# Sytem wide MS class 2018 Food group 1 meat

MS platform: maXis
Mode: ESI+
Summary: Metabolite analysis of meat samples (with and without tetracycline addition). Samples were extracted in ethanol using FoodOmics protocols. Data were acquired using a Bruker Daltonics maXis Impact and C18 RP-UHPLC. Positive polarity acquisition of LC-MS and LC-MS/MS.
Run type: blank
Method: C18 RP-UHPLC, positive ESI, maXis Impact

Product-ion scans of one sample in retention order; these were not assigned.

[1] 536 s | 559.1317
strong (>30%): 559.1302

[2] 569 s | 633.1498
strong (>30%): 633.1501
weak (<5%): 158.9689

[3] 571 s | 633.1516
strong (>30%): 633.1505
weak (<5%): 226.9515

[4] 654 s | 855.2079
strong (>30%): 855.2081
medium (5-30%): 356.0736
weak (<5%): 223.0629 281.0509 299.0625 355.0675 357.0725 358.0628 371.1039 372.0980 373.1018 374.1046 431.0862 853.5866

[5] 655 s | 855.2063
strong (>30%): 855.2062
weak (<5%): 223.0630 225.0659 285.0084 299.0665 300.0578 301.0596 355.0703 356.0713 357.0678 358.0649 359.0272 360.0295 371.1028 373.0970 853.5861

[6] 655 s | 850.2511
strong (>30%): 355.0681 356.0730 359.0289 371.1033
medium (5-30%): 223.0622 281.0478 297.0785 299.0642 357.0674 373.0931 429.0871 430.0795 431.0814

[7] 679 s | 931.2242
strong (>30%): 929.2234 931.2267
medium (5-30%): 801.6884

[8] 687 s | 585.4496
strong (>30%): 585.4470
weak (<5%): 529.3858 582.4020

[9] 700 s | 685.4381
strong (>30%): 685.4366
weak (<5%): 685.5769

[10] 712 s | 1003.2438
strong (>30%): 1003.2448
medium (5-30%): 355.0702 357.0694 430.0877

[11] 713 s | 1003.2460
strong (>30%): 1003.2458
medium (5-30%): 299.0607 355.0719 356.0734 357.0673 359.0306 371.1010 372.1072 429.0891
weak (<5%): 223.0598 225.0458 301.0624 360.0269 361.0320 373.1013 446.1188

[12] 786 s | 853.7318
strong (>30%): 853.7271
medium (5-30%): 226.9487 597.4853
weak (<5%): 549.4918 571.4765
